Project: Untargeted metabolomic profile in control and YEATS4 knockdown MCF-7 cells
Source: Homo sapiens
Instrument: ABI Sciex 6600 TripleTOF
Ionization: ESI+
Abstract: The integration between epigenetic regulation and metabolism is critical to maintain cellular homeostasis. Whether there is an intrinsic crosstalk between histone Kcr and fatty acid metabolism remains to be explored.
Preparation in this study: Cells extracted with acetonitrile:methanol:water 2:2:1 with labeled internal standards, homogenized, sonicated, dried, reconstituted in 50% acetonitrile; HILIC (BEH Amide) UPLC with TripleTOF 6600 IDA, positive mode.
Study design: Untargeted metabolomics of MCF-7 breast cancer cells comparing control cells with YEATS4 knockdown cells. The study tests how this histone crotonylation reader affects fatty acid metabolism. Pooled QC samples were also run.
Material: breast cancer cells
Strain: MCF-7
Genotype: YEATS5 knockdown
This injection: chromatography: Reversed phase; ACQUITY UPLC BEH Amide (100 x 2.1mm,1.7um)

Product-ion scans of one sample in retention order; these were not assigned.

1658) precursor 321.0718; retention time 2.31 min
ProductMz, int
60.046, 100
61.906, 50
83.091, 50
120.087, 50
131.982, 50
149.034, 50
149.991, 50
157.048, 50
158.999, 50
165.819, 100
166.070, 50
205.091, 100
219.982, 43
220.785, 43
220.915, 43
221.170, 43
222.088, 43
222.994, 43
225.070, 43
225.969, 43
227.813, 43
228.108, 50
228.947, 43
229.287, 43
229.896, 43
230.227, 43
233.134, 50
237.047, 50
244.180, 43
252.270, 50
254.294, 50
257.130, 50
264.267, 50
282.290, 100
300.319, 50
305.843, 50

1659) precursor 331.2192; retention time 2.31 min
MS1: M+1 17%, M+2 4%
ProductMz, int
67.056, 7
76.027, 4
79.054, 4
81.070, 8
86.006, 5
93.077, 4
95.086, 15
97.015, 22
98.986, 5
107.086, 9
109.104, 9
121.104, 4
131.089, 4
132.017, 9
133.105, 4
137.046, 13
151.060, 6
163.151, 8
173.133, 6
175.160, 4
191.151, 4
210.194, 100
211.176, 5
225.137, 8
234.193, 6
240.190, 7
251.157, 26
252.203, 5
268.183, 88
280.200, 4
285.207, 10
286.190, 32
314.192, 28

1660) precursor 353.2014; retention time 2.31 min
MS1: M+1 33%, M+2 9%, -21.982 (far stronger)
ProductMz, int
81.076, 15
86.010, 15
95.089, 15
97.015, 7
98.989, 7
107.090, 15
109.842, 7
113.046, 15
117.076, 7
121.091, 7
125.046, 7
132.013, 7
137.034, 7
144.070, 7
160.051, 7
162.122, 7
163.119, 7
173.112, 7
175.152, 7
199.149, 7
207.133, 7
208.172, 7
210.194, 80
211.178, 15
225.133, 7
227.152, 7
236.202, 7
240.179, 15
251.157, 22
252.199, 7
252.775, 7
268.181, 59
275.223, 100
286.200, 29
314.194, 22
331.234, 15

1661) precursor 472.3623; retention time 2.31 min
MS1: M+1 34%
ProductMz, int
50.067, 4
60.084, 18
67.054, 9
69.067, 9
79.057, 9
81.072, 4
85.029, 32
91.062, 4
92.946, 9
93.076, 13
95.090, 9
103.037, 4
105.081, 4
107.084, 4
109.101, 4
113.051, 4
121.108, 4
131.086, 4
133.103, 9
135.121, 9
136.070, 4
144.104, 9
145.106, 9
147.124, 9
149.132, 4
155.030, 4
161.140, 13
171.117, 4
175.156, 9
187.120, 4
201.141, 4
230.250, 9
238.126, 4
268.096, 4
275.209, 4
472.367, 100

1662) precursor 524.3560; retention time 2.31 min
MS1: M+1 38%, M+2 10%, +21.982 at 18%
ProductMz, int
174.027, 5
184.079, 100
411.373, 5
472.358, 8

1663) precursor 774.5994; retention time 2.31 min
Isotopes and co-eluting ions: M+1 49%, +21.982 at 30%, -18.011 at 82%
ProductMz, int
184.079, 79
185.078, 3
188.182, 3
211.157, 10
224.112, 3
306.138, 3
321.873, 3
342.261, 14
411.378, 3
450.840, 3
490.566, 3
494.333, 3
502.321, 3
506.405, 3
524.341, 7
530.373, 3
541.820, 3
592.517, 3
597.477, 3
607.976, 3
615.460, 3
633.554, 3
634.729, 3
640.456, 3
643.094, 7
643.426, 10
652.006, 7
714.480, 3
715.498, 3
716.468, 3
755.074, 3
756.592, 64
772.157, 3
774.596, 100

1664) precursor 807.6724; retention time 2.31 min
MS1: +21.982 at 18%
ProductMz, int
184.079, 100
185.084, 5
666.519, 5
756.588, 25
774.600, 22
807.680, 69

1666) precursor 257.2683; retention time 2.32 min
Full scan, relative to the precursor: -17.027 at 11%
ProductMz, int
60.069, 100
62.061, 100
71.056, 100
89.065, 100
98.979, 100
108.052, 100
120.061, 100
125.080, 100
126.091, 100
159.066, 86
164.071, 100
165.068, 86
171.112, 86
174.097, 86
177.167, 86
178.811, 86
179.119, 86
180.071, 86
181.793, 86
186.839, 86
187.974, 86
189.800, 86
194.071, 86
195.102, 86
198.179, 86
203.771, 100
208.040, 86
209.268, 86
212.094, 100
215.858, 86
227.915, 100
229.809, 86
230.261, 100
232.988, 86
233.224, 86
240.108, 100

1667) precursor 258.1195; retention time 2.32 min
ProductMz, int
43.056, 8
45.048, 16
57.068, 8
61.033, 8
69.071, 8
70.069, 16
84.055, 16
86.096, 8
89.074, 8
90.082, 8
93.069, 8
95.089, 8
98.979, 25
104.108, 8
105.071, 8
108.061, 16
109.058, 8
110.023, 8
115.042, 8
126.069, 100
138.068, 16
141.105, 8
146.060, 8
151.062, 8
155.028, 8
157.082, 8
158.986, 8
162.110, 8
166.065, 8
173.140, 8
184.079, 8
196.056, 8
196.976, 8
200.827, 16
212.089, 8
231.258, 16

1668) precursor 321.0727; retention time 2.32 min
ProductMz, int
112.064, 50
115.044, 50
120.081, 50
126.077, 50
142.962, 50
145.942, 50
146.066, 50
146.991, 50
155.150, 50
156.844, 50
206.886, 50
208.004, 43
212.946, 43
213.208, 43
214.275, 43
215.228, 43
216.114, 43
216.858, 43
218.237, 43
219.053, 43
220.117, 50
220.927, 50
222.086, 100
226.020, 50
227.188, 43
228.144, 43
230.018, 43
231.266, 43
231.972, 50
232.221, 43
232.741, 43
233.093, 43
250.910, 50
258.073, 50
285.209, 50
303.153, 100

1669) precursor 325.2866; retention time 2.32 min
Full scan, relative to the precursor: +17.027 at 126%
ProductMz, int
47.968, 50
55.055, 50
57.034, 50
69.073, 50
70.064, 50
71.052, 50
83.089, 100
95.089, 50
97.105, 50
107.093, 50
121.103, 50
123.095, 50
132.074, 50
135.123, 50
138.144, 50
193.811, 43
195.157, 43
196.071, 43
196.944, 50
198.062, 43
198.214, 43
200.996, 43
202.025, 43
203.118, 43
208.239, 50
218.897, 43
223.153, 50
223.979, 43
224.781, 43
226.015, 43
229.055, 43
232.857, 43
240.051, 50
248.962, 50
270.108, 50
273.345, 50

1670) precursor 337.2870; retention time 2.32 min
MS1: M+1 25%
ProductMz, int
53.965, 25
55.057, 25
57.035, 25
67.055, 100
69.074, 50
70.029, 25
79.056, 50
81.076, 50
83.091, 25
93.072, 50
95.086, 75
97.105, 50
105.080, 25
105.925, 25
109.107, 25
111.078, 25
119.082, 25
121.101, 25
133.105, 25
137.064, 25
147.122, 25
154.093, 100
167.146, 25
182.090, 100
187.041, 25
189.039, 25
196.113, 25
197.106, 25
205.053, 25
221.975, 21
224.813, 21
225.904, 21
236.074, 25
236.991, 21
251.781, 21
264.109, 25

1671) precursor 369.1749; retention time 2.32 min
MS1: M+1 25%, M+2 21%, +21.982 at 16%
ProductMz, int
100.077, 100
107.089, 50
137.049, 50
146.873, 50
154.090, 50
174.136, 50
182.088, 100
197.991, 50
234.070, 43
236.744, 43
238.877, 43
243.195, 43
247.222, 43
248.791, 43
249.772, 43
249.974, 43
251.772, 43
253.882, 43
255.971, 43
256.295, 43
259.821, 43
263.014, 43
268.208, 43
269.711, 43
273.135, 43
273.286, 43
274.126, 50
275.176, 43
276.238, 43
278.696, 43
291.190, 100
310.283, 100
323.173, 100
324.341, 50
327.098, 100
337.290, 50

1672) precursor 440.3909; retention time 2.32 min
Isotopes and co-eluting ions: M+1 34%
ProductMz, int
60.082, 15
85.030, 91
129.039, 8
136.054, 8
159.077, 8
190.094, 8
240.857, 8
269.178, 15
270.166, 8
279.264, 8
284.132, 6
285.864, 6
286.280, 6
292.939, 6
295.702, 6
296.340, 6
297.294, 15
298.713, 6
303.035, 6
303.270, 6
303.929, 6
304.093, 6
306.810, 6
315.309, 6
321.765, 6
322.040, 6
323.987, 6
325.251, 8
326.202, 6
327.198, 6
355.154, 8
378.986, 8
381.318, 8
422.966, 8
423.382, 8
440.391, 100

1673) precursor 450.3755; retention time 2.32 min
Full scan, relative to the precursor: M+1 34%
ProductMz, int
60.084, 28
69.070, 9
71.075, 9
81.073, 19
83.083, 9
85.032, 47
95.086, 9
97.100, 9
109.104, 9
111.117, 9
116.942, 9
124.062, 9
133.046, 9
157.048, 19
179.988, 9
184.079, 9
205.184, 9
215.156, 9
233.183, 9
252.942, 9
267.125, 9
268.107, 9
271.253, 9
298.070, 8
303.978, 8
306.113, 8
319.093, 9
350.340, 8
391.300, 9
407.111, 9
415.164, 9
422.691, 9
428.955, 9
433.107, 9
440.397, 28
450.377, 100

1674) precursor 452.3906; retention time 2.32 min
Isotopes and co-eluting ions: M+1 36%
ProductMz, int
60.083, 9
67.056, 9
78.977, 9
81.077, 9
85.033, 28
86.099, 19
86.895, 9
120.081, 100
121.108, 9
125.138, 9
131.026, 9
136.072, 19
142.019, 9
146.069, 9
148.008, 9
151.820, 9
157.050, 9
239.150, 9
274.312, 8
275.708, 8
277.288, 8
279.189, 19
280.272, 19
291.274, 9
312.095, 8
318.122, 8
320.103, 8
324.060, 8
327.900, 8
329.145, 8
332.125, 8
332.717, 8
339.120, 9
413.470, 9
450.383, 19
452.393, 91

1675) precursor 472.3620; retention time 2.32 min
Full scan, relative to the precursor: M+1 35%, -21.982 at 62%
ProductMz, int
44.052, 10
60.081, 10
67.058, 10
79.060, 5
81.073, 10
85.030, 24
86.121, 5
93.076, 15
95.085, 10
103.038, 5
107.092, 5
109.102, 5
117.079, 5
119.090, 10
120.084, 5
121.111, 5
128.081, 5
133.111, 5
135.121, 5
142.001, 5
144.107, 5
145.101, 5
147.115, 10
152.022, 5
157.057, 10
169.103, 5
173.138, 5
175.156, 5
187.122, 5
209.128, 5
215.129, 5
220.919, 5
223.076, 5
258.051, 5
452.399, 19
472.361, 100

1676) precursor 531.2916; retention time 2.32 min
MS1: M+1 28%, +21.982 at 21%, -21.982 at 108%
ProductMz, int
47.074, 13
71.086, 26
78.068, 13
81.069, 13
91.044, 13
97.098, 13
103.048, 13
105.005, 26
122.082, 13
123.013, 13
129.886, 13
131.901, 13
161.859, 13
162.133, 13
195.006, 100
225.133, 13
259.074, 13
269.049, 13
329.867, 13
337.277, 52
339.068, 13
345.229, 26
358.869, 13
359.269, 13
363.077, 13
378.338, 13
389.284, 13
390.292, 39
394.769, 13
434.931, 13
443.153, 13
458.165, 13
461.109, 13
470.039, 13
472.364, 39
531.299, 26

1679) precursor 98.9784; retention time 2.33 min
ProductMz, int
42.035, 17
43.006, 9
44.055, 7
44.983, 7
46.907, 7
50.010, 7
53.078, 7
54.036, 17
55.021, 17
56.078, 7
56.991, 9
57.936, 7
60.049, 7
60.990, 7
62.967, 7
64.991, 7
68.976, 7
71.065, 26
71.956, 17
74.104, 7
75.023, 7
81.048, 100
82.030, 26
83.118, 7
84.073, 9
89.987, 7
97.026, 7

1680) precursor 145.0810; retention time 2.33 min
ProductMz, int
54.035, 4
62.929, 53
82.033, 7
91.057, 28
99.060, 4
103.965, 4
117.060, 9
118.069, 100
131.966, 7

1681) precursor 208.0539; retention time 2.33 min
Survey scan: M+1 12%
ProductMz, int
45.036, 8
45.996, 4
56.051, 20
58.065, 4
58.998, 12
61.012, 100
62.934, 8
68.052, 4
71.003, 4
73.011, 8
75.047, 8
76.025, 4
80.049, 4
81.065, 4
82.072, 12
85.890, 4
86.991, 16
88.028, 8
91.058, 4
97.066, 8
98.047, 4
104.065, 4
105.000, 8
113.003, 4
114.042, 16
118.069, 8
120.054, 4
131.020, 8
135.071, 4
137.072, 4
142.106, 4
144.065, 4
148.116, 12
160.046, 8
192.148, 16
193.154, 58

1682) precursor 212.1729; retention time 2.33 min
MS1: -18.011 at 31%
ProductMz, int
45.035, 75
55.054, 25
56.053, 25
61.021, 25
77.042, 25
81.039, 25
83.090, 25
85.015, 25
92.044, 25
93.053, 25
94.072, 25
95.090, 25
96.048, 25
103.956, 25
105.046, 25
109.007, 25
114.041, 25
119.064, 100
120.081, 25
122.061, 25
124.056, 25
125.079, 25
134.037, 25
139.055, 25
140.090, 25
143.065, 25
144.987, 25
148.039, 25
159.799, 25
166.123, 25
167.044, 25
169.098, 25
170.077, 50
185.072, 25
195.101, 50
208.176, 75

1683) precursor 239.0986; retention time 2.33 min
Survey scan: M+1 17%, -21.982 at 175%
ProductMz, int
41.017, 33
45.035, 33
55.024, 33
56.964, 33
68.052, 33
78.016, 33
93.074, 33
98.979, 100
109.032, 33
113.021, 33
119.092, 33
123.070, 33
124.040, 33
126.058, 100
127.073, 67
130.069, 33
137.059, 33
148.998, 33
150.052, 33
152.145, 33
153.133, 29
153.818, 29
154.088, 29
155.058, 33
157.034, 29
157.944, 33
158.988, 29
160.174, 29
160.958, 33
163.101, 29
165.054, 29
194.062, 33
206.176, 33
210.199, 33
221.176, 33
222.191, 33

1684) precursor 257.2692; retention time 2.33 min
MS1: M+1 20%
ProductMz, int
41.043, 9
43.049, 9
57.069, 17
59.061, 7
60.075, 9
62.061, 9
77.927, 9
79.055, 9
89.074, 17
93.066, 9
107.049, 9
108.043, 9
120.061, 9
125.076, 17
133.046, 9
137.046, 9
138.056, 9
139.047, 9
150.055, 9
168.068, 9
173.894, 7
175.156, 7
177.092, 9
192.146, 9
194.187, 7
196.840, 7
196.978, 7
197.096, 9
198.003, 7
198.145, 7
221.776, 9
225.087, 9
230.261, 17
239.114, 9
240.086, 9
257.266, 100

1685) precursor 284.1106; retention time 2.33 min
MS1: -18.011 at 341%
ProductMz, int
136.067, 100
137.049, 18
138.056, 13
148.068, 5
177.071, 5
210.084, 5
211.084, 8
233.039, 5

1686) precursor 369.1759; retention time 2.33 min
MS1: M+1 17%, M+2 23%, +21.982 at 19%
ProductMz, int
100.075, 40
121.165, 20
132.017, 20
136.067, 40
138.055, 20
171.189, 20
184.055, 20
191.056, 20
200.180, 20
210.072, 40
223.074, 20
226.020, 20
252.257, 17
254.205, 17
254.803, 17
255.182, 17
255.762, 17
255.962, 17
256.975, 17
257.978, 17
265.855, 17
267.702, 17
267.990, 17
268.701, 17
268.835, 17
271.003, 20
274.189, 17
279.184, 40
291.193, 20
295.827, 20
309.212, 20
310.288, 100
312.779, 20
318.895, 20
324.339, 20
334.138, 20

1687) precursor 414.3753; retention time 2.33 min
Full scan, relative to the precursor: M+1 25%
ProductMz, int
60.084, 7
71.087, 5
85.029, 100
136.070, 5
271.278, 5
355.295, 9
414.377, 36

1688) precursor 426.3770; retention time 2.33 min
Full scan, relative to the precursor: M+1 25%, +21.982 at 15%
ProductMz, int
60.081, 15
85.032, 100
367.299, 12
426.378, 84

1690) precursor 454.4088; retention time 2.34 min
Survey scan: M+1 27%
ProductMz, int
60.083, 8
85.030, 73
95.090, 3
113.133, 3
137.133, 3
144.107, 3
184.078, 3
282.293, 3
283.214, 3
293.290, 3
311.229, 3
339.273, 3
369.317, 5
395.325, 5
428.382, 15
454.410, 100

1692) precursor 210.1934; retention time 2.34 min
ProductMz, int
41.036, 25
53.916, 25
56.051, 25
59.050, 100
61.013, 50
63.012, 25
70.017, 25
87.048, 50
88.079, 50
94.038, 25
96.021, 25
100.028, 25
105.071, 25
106.066, 25
114.047, 25
123.019, 25
128.005, 25
142.813, 25
150.067, 50
150.179, 21
151.055, 21
154.060, 25
155.818, 21
155.965, 21
156.099, 21
157.047, 21
163.052, 21
165.829, 21
166.058, 25
168.119, 21
170.196, 21
174.153, 21
175.149, 21
181.002, 21
181.802, 21
186.857, 25
